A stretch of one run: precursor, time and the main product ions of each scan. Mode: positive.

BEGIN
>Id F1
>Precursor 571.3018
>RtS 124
m/e	abundance
120.0802	11
185.0554	6
185.1638	6
187.1073	38
197.1284	10
213.0862	16
215.1387	42
216.1421	7
217.1326	9
226.1177	7
227.1065	6
230.1128	100
231.1164	15
240.0968	6
243.1338	20
244.1315	9
268.0926	18
286.1013	14
329.1829	9
331.1589	10
367.1588	9
428.2134	15
END

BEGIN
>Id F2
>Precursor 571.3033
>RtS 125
m/e	abundance
133.0607	10
185.0564	6
187.1068	52
188.1106	10
197.1276	7
213.0857	12
215.1393	47
216.1411	7
217.1326	8
230.1132	100
231.1143	13
240.0965	6
243.1339	21
244.1329	8
245.1279	8
258.1094	8
268.0917	28
286.1023	13
329.1801	7
331.1594	9
367.1602	9
428.2131	13
END

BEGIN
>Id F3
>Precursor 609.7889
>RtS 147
m/e	abundance
129.1016	6
147.1127	5
167.0820	6
169.1326	7
181.0972	4
183.1116	4
196.0604	11
209.0917	5
213.0871	6
215.1390	100
216.1407	10
217.1330	13
226.1541	7
229.1169	4
241.0815	4
244.1289	4
244.1651	33
259.0742	5
277.0844	13
310.1394	6
338.1336	5
488.2842	10
END

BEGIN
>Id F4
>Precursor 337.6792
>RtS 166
m/e	abundance
84.0449	6
98.0608	5
110.0714	7
115.0868	9
119.0495	8
120.0809	7
129.1025	9
130.0500	72
136.0758	65
143.1182	73
147.0770	66
148.0790	8
171.1124	12
197.1289	7
227.1025	31
228.1077	6
233.1281	68
234.1320	11
244.1295	100
245.1286	8
261.1213	22
268.1630	7
END

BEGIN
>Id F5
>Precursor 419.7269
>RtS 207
m/e	abundance
120.0810	18
127.0867	19
133.0608	14
155.0823	100
156.0842	9
183.1494	74
184.1528	8
213.0870	38
217.1337	67
218.1361	11
230.1138	94
231.1165	10
240.1708	20
245.1287	41
246.1314	7
252.1345	41
285.1950	8
337.2234	48
338.2257	8
365.2179	14
371.2083	8
399.2025	22
END

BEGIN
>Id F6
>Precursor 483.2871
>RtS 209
m/e	abundance
84.0447	5
86.0971	5
98.0608	8
126.0551	8
155.0811	7
167.1183	5
169.1330	6
183.1495	34
195.1130	10
211.1440	29
215.1393	100
216.1426	13
230.1141	7
284.1235	6
294.1809	8
308.1962	18
312.1920	7
316.1839	6
391.2331	10
392.2343	5
409.2428	10
426.2708	8
END

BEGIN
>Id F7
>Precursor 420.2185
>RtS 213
m/e	abundance
120.0809	15
127.0864	17
155.0818	96
156.0851	7
183.1494	52
184.1528	8
217.1339	68
218.1364	11
231.0976	100
232.1017	10
240.1701	22
245.1283	45
252.1335	33
257.1270	6
284.1272	7
285.1955	8
302.1493	9
337.2231	40
338.2266	8
365.2177	13
371.2070	7
399.2019	23
END

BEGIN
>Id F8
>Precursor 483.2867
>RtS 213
m/e	abundance
86.0964	7
98.0611	6
120.0805	7
126.0549	8
126.0914	8
169.1337	8
183.1495	37
184.1515	6
195.1131	12
211.1442	32
215.1393	100
216.1419	12
229.1546	5
230.1133	9
294.1812	9
302.1524	6
308.1956	20
312.1921	11
391.2316	10
409.2457	13
426.2701	10
440.2484	6
END

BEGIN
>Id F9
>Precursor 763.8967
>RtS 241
m/e	abundance
130.0498	4
136.0755	5
147.0768	17
155.0818	4
183.1498	6
217.1337	10
227.1019	6
229.1535	6
230.1122	4
235.1437	5
244.1292	100
245.1303	19
263.1379	6
326.2061	11
337.2220	11
357.2127	4
360.1905	4
365.2181	12
538.3563	5
609.3369	4
656.3212	10
657.3242	4
END

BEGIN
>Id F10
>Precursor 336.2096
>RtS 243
m/e	abundance
86.0967	7
98.0606	15
103.0547	12
120.0813	100
121.0844	6
126.0551	17
132.1016	7
135.1066	4
167.1176	11
169.1333	8
171.1492	46
172.1529	4
182.1174	10
195.1131	19
197.1275	6
199.1437	23
217.1336	24
218.1365	3
245.1278	8
279.1693	6
294.1812	5
296.1963	4
END

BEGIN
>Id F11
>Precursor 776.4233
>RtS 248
m/e	abundance
169.1328	6
197.1278	14
217.1327	8
229.1551	6
230.1130	17
245.1134	100
246.1166	13
296.1964	17
331.1599	11
342.1806	8
395.2640	7
397.2459	6
455.2636	10
472.2900	6
473.2757	22
474.2766	17
583.3214	32
584.3253	10
626.3482	8
707.4046	10
725.4178	14
726.4204	6
END

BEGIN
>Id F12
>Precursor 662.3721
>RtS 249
m/e	abundance
101.0712	5
120.0810	6
169.1339	5
197.1279	7
199.1073	8
209.0926	5
245.1135	100
246.1167	10
296.1944	7
297.1884	4
298.1762	14
342.1810	11
355.1602	5
369.2485	5
397.2439	19
427.2692	5
455.2637	10
472.2922	4
496.3122	17
497.3140	5
583.3224	15
584.3237	6
END

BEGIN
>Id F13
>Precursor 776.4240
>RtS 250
m/e	abundance
197.1278	17
215.1392	10
217.1323	15
221.2009	11
229.1547	16
230.1135	27
244.1298	14
245.1140	100
246.1175	11
296.1962	21
326.2051	12
331.1591	15
342.1805	14
395.2654	10
455.2640	11
473.2752	31
474.2780	26
583.3199	36
584.3224	11
626.3478	12
707.4059	10
725.4157	16
END

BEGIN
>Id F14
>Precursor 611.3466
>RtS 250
m/e	abundance
120.0812	8
148.0605	6
169.1338	18
195.1128	6
197.1286	32
209.0918	6
217.1337	8
245.1140	100
246.1169	11
295.1869	5
296.1965	29
342.1805	18
355.1591	6
367.2688	5
395.2644	14
427.2688	8
455.2645	13
456.2678	5
472.2915	6
492.3165	5
583.3222	18
584.3251	6
END

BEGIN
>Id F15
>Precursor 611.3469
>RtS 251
m/e	abundance
101.0710	6
120.0802	13
169.1342	21
195.1127	6
197.1284	44
198.1319	5
209.0923	9
217.1329	9
229.1533	7
245.1138	100
246.1163	11
295.1870	6
296.1960	29
342.1808	22
355.1590	7
393.2479	6
395.2645	14
427.2697	8
455.2649	17
492.3166	8
583.3232	17
584.3235	6
END

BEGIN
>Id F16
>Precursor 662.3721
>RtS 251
m/e	abundance
120.0809	8
136.0772	12
169.1329	12
197.1280	13
199.1086	10
209.0910	8
217.1320	12
230.1129	8
231.0970	8
244.1294	13
245.1144	100
246.1165	11
296.1957	10
298.1763	31
342.1809	18
355.1578	8
397.2435	22
455.2631	14
496.3095	20
497.3134	8
583.3214	22
584.3250	7
END

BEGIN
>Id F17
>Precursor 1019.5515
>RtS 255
m/e	abundance
101.0708	42
191.1135	17
219.1113	25
229.1528	47
244.1280	21
279.1332	57
282.1807	25
326.2068	18
347.1695	79
383.2312	30
392.2213	21
440.2494	17
460.2538	50
560.3077	51
561.3082	22
628.3442	57
629.3468	17
643.3306	31
713.4353	26
741.4259	100
742.4261	65
1019.5441	34
END

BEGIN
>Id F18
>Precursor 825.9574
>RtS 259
m/e	abundance
197.1281	27
199.1073	24
227.1025	39
229.1184	18
229.1546	12
230.1133	32
296.1949	25
326.2038	11
331.1602	16
342.1813	16
344.1805	100
345.1833	19
395.2636	15
455.2649	15
472.2900	13
473.2768	12
496.3119	11
583.3229	42
584.3242	21
626.3472	16
707.4044	17
725.4169	29
END

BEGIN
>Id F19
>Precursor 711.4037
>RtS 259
m/e	abundance
101.0713	6
197.1281	10
199.1077	37
227.1024	55
228.1068	8
229.1181	24
247.1276	10
296.1959	9
298.1753	24
326.1702	6
342.1801	15
344.1811	100
345.1839	16
397.2431	27
398.2456	6
427.2697	7
455.2636	18
472.2908	7
496.3107	27
497.3143	6
583.3218	28
584.3242	12
END

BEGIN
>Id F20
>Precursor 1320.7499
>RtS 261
m/e	abundance
169.1324	9
197.1286	12
296.1965	20
297.1992	7
326.2067	6
342.1758	7
395.2617	13
455.2620	11
492.3173	15
583.3222	27
584.3262	12
736.4346	6
849.5165	13
850.5222	7
926.4972	72
927.4974	46
928.5006	15
977.5762	35
978.5822	14
979.5819	8
1025.5590	9
1320.7489	100
END

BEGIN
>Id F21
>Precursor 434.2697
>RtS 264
m/e	abundance
120.0811	16
126.0548	5
169.1330	66
170.1357	6
171.1468	7
184.1384	22
195.1123	14
197.1283	100
198.1315	13
199.1431	6
217.1314	11
245.1285	5
279.1713	8
294.1809	14
296.1961	81
297.1999	16
342.1789	4
365.2532	6
367.2695	15
393.2481	22
395.2630	54
396.2669	9
END

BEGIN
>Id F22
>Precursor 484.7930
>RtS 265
m/e	abundance
120.0807	79
129.1008	33
132.1008	35
136.0761	28
159.0932	27
169.1311	58
197.1307	63
199.1080	63
217.1351	28
229.1519	30
245.1236	37
258.1409	27
281.1682	28
296.1949	47
297.1956	38
298.1736	83
299.1745	30
367.2680	39
369.2480	40
395.2655	29
397.2443	100
473.2756	29
END

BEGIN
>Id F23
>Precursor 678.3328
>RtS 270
m/e	abundance
116.0721	14
183.1489	55
184.1519	8
211.1438	51
212.1459	7
213.1583	3
229.1535	17
240.0509	9
258.0612	19
325.1404	100
326.1420	20
326.2061	29
327.1450	3
327.2113	4
328.2087	4
353.1345	54
354.1372	16
450.1862	13
535.2739	3
563.2703	8
564.2692	3
678.3340	4
END

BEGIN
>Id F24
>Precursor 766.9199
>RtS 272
m/e	abundance
169.1334	57
197.1275	17
199.1076	22
227.1019	51
229.1171	15
268.2012	16
292.1287	20
310.1389	36
342.1792	27
344.1799	96
345.1850	15
381.2120	51
409.2063	100
410.2100	28
455.2648	26
480.2788	30
508.2743	73
509.2781	27
583.3214	80
584.3229	27
607.3412	20
682.3884	19
END

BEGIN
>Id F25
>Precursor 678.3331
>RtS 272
m/e	abundance
116.0712	9
120.0787	5
183.1492	62
184.1494	7
211.1435	75
212.1476	11
221.2006	6
226.1225	7
229.1547	29
240.0507	10
244.1262	9
245.1160	5
257.0722	5
258.0614	25
325.1399	100
326.1419	20
326.2057	30
353.1352	51
354.1377	15
450.1850	14
563.2715	7
678.3300	6
END

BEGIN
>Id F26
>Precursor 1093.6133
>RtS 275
m/e	abundance
199.1058	9
227.1022	29
228.1065	4
229.1174	7
230.1143	5
308.1956	4
326.1700	5
342.1814	5
344.1802	100
345.1839	12
454.2280	5
455.2645	7
472.2387	10
583.3224	21
584.3239	9
638.3508	5
866.4624	4
926.4933	33
927.4957	21
928.5014	7
1032.6031	10
1033.6001	5
END

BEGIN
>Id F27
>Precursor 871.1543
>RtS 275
m/e	abundance
169.1351	14
197.1279	12
199.1074	19
226.1229	12
227.1011	52
229.1158	16
229.1525	10
230.1129	12
247.1267	15
296.1947	11
326.2076	14
340.1617	14
342.1787	15
344.1798	100
345.1842	18
391.2374	10
453.2416	15
455.2641	20
472.2923	11
583.3217	32
584.3266	20
653.3582	15
END

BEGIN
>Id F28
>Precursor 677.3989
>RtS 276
m/e	abundance
120.0808	11
128.0704	30
129.0730	8
188.0715	9
205.1335	67
206.1355	7
211.1447	7
217.1321	7
229.1547	33
257.1281	29
258.1358	7
285.1232	6
325.1379	6
326.2087	6
353.1367	6
354.1803	21
376.2247	8
382.1736	7
421.2551	15
513.2711	31
514.2729	13
677.3990	100
END

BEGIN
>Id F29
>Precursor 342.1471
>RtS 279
m/e	abundance
110.0689	12
116.0697	4
120.0776	4
128.0358	4
146.0439	12
149.1078	9
163.1220	15
177.1057	4
182.0880	6
193.1723	4
197.1100	100
198.1128	12
199.1072	5
214.0579	6
232.0685	9
241.0701	4
242.0505	4
280.1338	4
284.1431	6
296.2026	4
309.1353	4
327.1423	7
END

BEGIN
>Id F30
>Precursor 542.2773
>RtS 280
m/e	abundance
116.0695	56
120.0809	25
136.0751	90
155.0805	53
183.1488	81
187.1067	48
213.0857	100
217.1337	48
229.1528	89
233.1333	30
240.1676	27
245.1273	45
252.1333	46
266.1292	29
266.1499	26
284.1602	31
312.1513	47
337.2234	36
367.1594	27
447.2203	40
475.2181	31
476.2149	36
END

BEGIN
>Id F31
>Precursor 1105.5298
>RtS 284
m/e	abundance
183.1518	7
209.0945	7
230.1104	14
263.1357	6
308.1913	6
326.2083	10
341.1744	7
344.1788	21
383.2167	6
454.2458	7
583.3159	10
584.3239	7
680.3405	6
713.4172	6
730.3843	6
737.3413	6
827.4517	12
926.4986	9
927.4985	7
1084.5566	12
1085.5612	8
1105.5291	100
END

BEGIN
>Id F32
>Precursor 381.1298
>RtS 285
m/e	abundance
110.0730	5
112.0863	5
116.0741	4
120.0794	5
129.1006	13
130.0658	6
151.1094	5
162.1047	4
163.1206	7
165.0540	5
167.0551	4
170.0791	5
181.1373	5
185.0707	13
197.1097	17
221.0998	6
222.1622	4
228.1520	4
264.2060	9
280.1484	4
292.1755	4
381.1287	100
END

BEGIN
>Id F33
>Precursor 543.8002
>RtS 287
m/e	abundance
110.0697	28
116.0705	52
120.0813	37
129.1016	34
183.1494	62
211.1464	27
213.0859	80
214.1190	30
217.1343	31
229.1549	72
233.1368	51
245.1263	51
252.0752	38
261.1293	30
268.1072	37
296.1053	43
312.1537	43
337.1646	30
337.2220	30
353.2276	100
358.1867	29
365.2144	36
END

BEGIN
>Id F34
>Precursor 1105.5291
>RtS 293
m/e	abundance
170.0609	7
178.0482	7
229.1529	13
230.1499	8
257.1550	6
363.1845	6
365.2225	6
394.6978	7
418.0767	6
431.2455	8
459.2728	7
590.3228	7
609.3228	12
786.3115	6
808.3127	7
811.3932	7
862.0858	7
927.4758	6
1010.4783	7
1019.2485	7
1084.5469	10
1105.5265	100
END

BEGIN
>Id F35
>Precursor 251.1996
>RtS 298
m/e	abundance
85.0673	12
86.0975	23
93.0743	10
112.0418	24
121.0357	12
125.1018	10
131.0958	11
137.1052	17
140.0335	14
142.0664	11
143.0846	16
164.1296	27
165.1391	10
175.1217	13
177.1360	22
179.1554	35
190.1463	34
191.1530	21
205.1705	100
206.1661	12
207.1127	14
233.1623	11
END

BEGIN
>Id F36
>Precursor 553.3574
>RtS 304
m/e	abundance
110.0715	5
116.0707	4
167.0611	5
183.1486	25
185.0731	5
195.0562	9
200.1638	8
211.1444	11
213.0628	11
228.1573	5
229.1537	8
230.1648	4
264.1135	100
265.1139	19
266.1241	4
280.1434	7
292.1069	63
293.1111	20
324.1347	5
325.2124	7
326.2073	11
341.1971	6
END

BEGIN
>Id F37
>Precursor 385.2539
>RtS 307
m/e	abundance
110.0710	9
116.0724	12
120.0800	19
129.1028	10
144.0802	13
152.0786	9
166.0600	10
166.0939	8
168.0880	9
197.1110	8
205.1268	12
211.1194	8
218.1278	11
219.1513	12
223.1032	13
275.0412	10
304.1154	12
315.1921	11
323.1852	10
332.1141	9
353.1818	9
385.2518	100
END

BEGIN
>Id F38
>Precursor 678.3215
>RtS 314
m/e	abundance
110.0716	6
116.0710	29
183.1497	74
184.1543	8
211.1441	52
212.1458	6
229.1532	19
230.1166	7
231.1020	6
240.0393	7
241.0447	6
244.1713	9
258.0501	22
324.2034	10
325.1283	100
326.1311	16
326.2061	25
327.2074	11
353.1223	58
354.1282	9
450.1722	12
451.1770	8
END

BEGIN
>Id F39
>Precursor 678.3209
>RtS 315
m/e	abundance
116.0709	16
129.1052	8
183.1492	86
184.1555	10
211.1430	68
212.1472	10
229.1539	24
230.1556	6
240.0399	17
251.1532	6
258.0510	33
259.0533	8
302.1527	7
321.1676	7
325.1282	100
326.1343	17
326.2060	21
327.2054	8
353.1237	48
354.1228	15
450.1743	17
563.2557	11
END

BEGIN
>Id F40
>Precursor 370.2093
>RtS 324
m/e	abundance
120.0475	16
167.0582	49
185.0700	62
188.0448	35
195.0544	26
204.1481	18
211.1259	18
213.0647	24
221.1080	15
236.0801	35
236.1228	21
240.0948	21
247.9378	19
255.1842	22
273.1367	68
278.1327	24
306.1211	100
324.1325	61
325.1320	37
352.1191	23
368.1978	19
370.2096	49
END

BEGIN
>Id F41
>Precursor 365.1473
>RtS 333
m/e	abundance
149.1053	3
150.1090	2
175.1210	5
177.0197	2
187.0638	2
256.0602	3
261.0759	2
293.1269	13
301.1687	3
305.1274	2
307.1046	4
321.1215	11
322.0953	3
322.1274	10
323.1304	3
325.1189	2
335.1017	26
336.1065	3
347.1375	3
350.1258	11
351.1241	4
365.1482	100
END

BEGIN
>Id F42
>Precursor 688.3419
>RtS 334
m/e	abundance
116.0702	14
133.0603	4
183.1487	89
184.1517	7
211.1431	87
212.1471	8
229.1522	12
230.1590	4
250.0584	14
251.0599	7
268.0705	42
269.0725	13
279.0864	6
326.2059	29
327.2070	9
335.1490	100
336.1539	28
337.1548	6
363.1432	91
364.1479	22
460.1951	23
461.1999	6
END

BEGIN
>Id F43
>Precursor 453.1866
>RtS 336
m/e	abundance
86.0971	6
121.1035	11
129.1008	7
132.0537	7
135.0829	10
148.0609	6
158.0598	6
160.1219	7
193.1705	6
211.1367	6
232.1670	6
263.0986	9
274.1947	6
287.1108	6
301.1067	7
313.2014	6
314.1660	6
319.1112	7
359.2441	9
407.7569	6
426.2448	6
453.1863	100
END

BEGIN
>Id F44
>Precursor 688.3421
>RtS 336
m/e	abundance
93.0700	13
116.0712	19
136.0706	13
163.0859	13
183.1473	75
184.1518	13
200.0705	13
211.1437	56
212.1432	19
230.1166	22
235.1171	14
268.0697	44
300.1658	13
316.1244	12
326.2086	36
335.1497	100
336.1525	25
352.1478	15
363.1428	87
573.2738	25
602.0205	17
631.3091	19
END

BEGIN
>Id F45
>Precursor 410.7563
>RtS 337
m/e	abundance
77.0408	27
108.0884	26
109.1009	42
127.0874	91
137.1352	25
155.0813	100
158.0943	32
159.0899	58
170.0614	24
172.0914	24
175.1190	76
182.0961	25
184.0821	32
198.0812	26
241.1302	24
256.1402	34
259.1390	33
276.1659	64
285.1371	27
310.0952	30
313.1733	26
326.1571	28
END

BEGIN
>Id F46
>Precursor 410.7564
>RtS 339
m/e	abundance
81.0703	35
95.0861	32
121.1035	28
127.0860	100
130.0640	31
144.0799	25
149.1320	15
155.0807	83
158.0949	20
159.0918	69
160.0967	22
170.0594	17
175.1189	22
180.0793	17
259.1407	22
276.1634	30
309.1292	17
310.0958	15
313.1631	22
326.1593	22
341.1661	25
373.1946	19
END

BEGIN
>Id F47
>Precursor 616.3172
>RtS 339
m/e	abundance
90.0610	36
102.0941	35
116.0732	35
127.0099	34
147.1215	41
155.0838	43
159.0847	32
211.1021	32
229.1468	56
266.0440	36
269.9357	39
273.2083	36
297.1874	31
299.3088	34
375.1457	32
391.9422	38
402.1611	32
412.2445	43
477.9725	49
485.1917	38
539.9992	99
616.3183	100
END

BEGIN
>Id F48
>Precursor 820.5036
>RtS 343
m/e	abundance
109.1034	11
127.1040	6
130.0680	5
155.0837	7
159.0951	6
167.0801	5
183.1556	6
213.1305	8
215.1458	5
283.1502	5
309.1339	6
413.2096	6
486.1729	5
489.2721	6
509.2530	7
515.2772	9
612.3046	5
616.3118	25
617.3142	8
649.8409	6
719.4572	13
820.5020	100
END

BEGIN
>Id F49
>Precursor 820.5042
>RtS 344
m/e	abundance
87.0996	7
112.0868	8
155.0805	14
172.1122	5
196.0951	5
221.0119	5
227.0693	6
234.1354	6
276.1622	7
334.2551	6
470.6780	6
498.1716	6
545.3362	7
616.3127	17
644.0114	9
701.4627	6
706.2830	5
719.4520	15
720.4626	8
721.4761	6
812.3809	6
820.5062	100
END

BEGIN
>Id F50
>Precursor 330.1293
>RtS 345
m/e	abundance
123.1199	14
136.0959	15
137.1047	12
149.1053	18
151.1114	38
162.1046	15
164.1207	26
178.1340	44
179.1403	23
180.1489	13
181.1328	15
190.1008	11
192.1479	100
206.1644	76
207.1715	37
208.1072	76
208.1781	15
209.1095	11
236.1390	90
250.1526	34
251.1620	57
330.1294	54
END

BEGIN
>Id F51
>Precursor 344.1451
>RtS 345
m/e	abundance
110.0723	8
136.0899	8
151.1113	22
162.1009	8
176.1189	17
178.1335	32
179.1391	13
192.1480	12
206.1646	28
207.1668	11
208.1079	21
218.1644	7
219.1722	8
220.1806	22
221.1875	18
222.1229	100
223.1258	23
247.1706	7
250.1553	16
264.1706	10
265.1766	23
344.1444	32
END

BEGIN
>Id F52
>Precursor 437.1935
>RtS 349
m/e	abundance
86.0952	7
100.0477	7
127.0905	7
143.0941	8
155.0788	10
157.0953	6
177.1025	7
183.1583	8
185.1272	11
193.1720	7
228.1068	8
229.1257	7
229.1531	7
259.0898	7
301.0893	11
303.1218	14
304.1267	16
326.2014	6
328.1720	7
379.1848	7
403.2336	6
437.1901	100
END

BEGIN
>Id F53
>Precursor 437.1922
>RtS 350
m/e	abundance
46.8996	3
84.0820	3
113.1050	3
124.1188	4
126.0552	3
185.1327	3
203.0561	4
207.0295	3
219.1043	5
250.0990	3
259.0942	3
277.0987	4
281.1402	6
293.8046	4
303.1177	29
304.1197	5
306.1113	3
311.1748	3
330.1805	4
384.7348	4
403.2178	3
437.1912	100
END

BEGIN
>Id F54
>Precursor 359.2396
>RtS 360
m/e	abundance
130.0643	2
133.0645	2
140.0500	2
142.9919	2
145.0960	2
165.1268	2
167.0588	12
168.0625	3
174.9480	2
185.0698	18
186.0722	3
195.0543	6
213.0649	4
223.0718	3
236.1401	2
279.1653	2
281.2069	2
297.1749	2
303.1890	2
314.1281	12
315.1272	3
359.2390	100
END

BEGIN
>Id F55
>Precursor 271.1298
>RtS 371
m/e	abundance
81.0693	65
97.0740	30
104.0556	37
109.0993	31
114.9688	31
115.9705	34
123.0141	30
123.0737	28
129.0725	33
135.0477	37
137.1299	32
150.1029	27
153.1075	33
172.0836	29
173.0812	30
181.0778	39
186.2214	100
187.2223	56
203.1526	30
245.0178	68
251.1470	35
265.1346	28
END

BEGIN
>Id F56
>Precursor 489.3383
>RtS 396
m/e	abundance
135.0708	9
159.1600	10
188.1116	9
191.0318	10
191.0946	10
193.0122	9
194.1657	9
207.0668	10
207.1269	9
212.1750	10
227.1803	9
231.0284	9
245.1228	10
262.1356	9
297.1739	10
303.0484	9
315.9690	9
351.1862	11
378.6808	10
397.1620	9
410.2776	9
489.3374	100
END

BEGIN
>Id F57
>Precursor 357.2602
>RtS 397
m/e	abundance
57.9930	15
132.0832	11
140.0152	20
170.0688	16
175.1165	12
181.0875	12
183.1450	12
193.0967	12
197.8948	15
203.0082	12
210.1279	12
221.2013	12
228.1375	20
267.0665	14
268.2111	11
272.1547	12
299.0444	12
309.1982	21
314.1803	12
340.1772	12
341.2376	12
357.2584	100
END

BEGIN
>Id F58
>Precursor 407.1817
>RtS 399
m/e	abundance
111.0720	8
133.1029	12
149.1012	7
164.9009	7
166.0182	10
173.0995	7
179.1055	7
179.1427	11
192.0276	8
211.1231	18
212.8617	7
220.1787	14
222.1230	8
265.1753	10
273.1108	10
294.2206	8
295.2068	8
296.1485	11
308.1668	11
343.1495	9
359.2444	9
407.1817	100
END

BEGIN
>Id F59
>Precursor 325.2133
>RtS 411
m/e	abundance
115.9619	9
132.0866	11
135.0431	9
145.0984	9
146.9697	9
148.0222	10
149.1319	12
159.1120	9
169.0696	10
171.1145	11
175.1106	8
179.0842	9
196.9730	9
221.1834	9
257.1646	10
261.8877	8
283.1338	9
285.2782	16
294.1728	8
303.1625	9
309.1772	10
325.2136	100
END

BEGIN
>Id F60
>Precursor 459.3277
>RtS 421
m/e	abundance
102.0680	12
142.9468	10
147.0805	10
157.0877	12
168.0322	10
177.1291	12
179.0708	14
187.1450	10
191.1389	11
206.8894	10
209.0106	11
233.2239	10
258.1632	11
313.1591	13
323.2215	11
324.9068	14
335.1219	10
345.2160	10
364.1663	10
382.9396	10
413.1612	10
459.3297	100
END

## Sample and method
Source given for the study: environmental samples
Instrument: maXis
Preparation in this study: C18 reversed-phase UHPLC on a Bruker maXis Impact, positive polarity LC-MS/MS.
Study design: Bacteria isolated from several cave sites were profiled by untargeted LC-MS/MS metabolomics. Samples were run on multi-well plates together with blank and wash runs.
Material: bacterial isolate
Setting: cave
Project: Cave Bacteria Metabolic Profiling
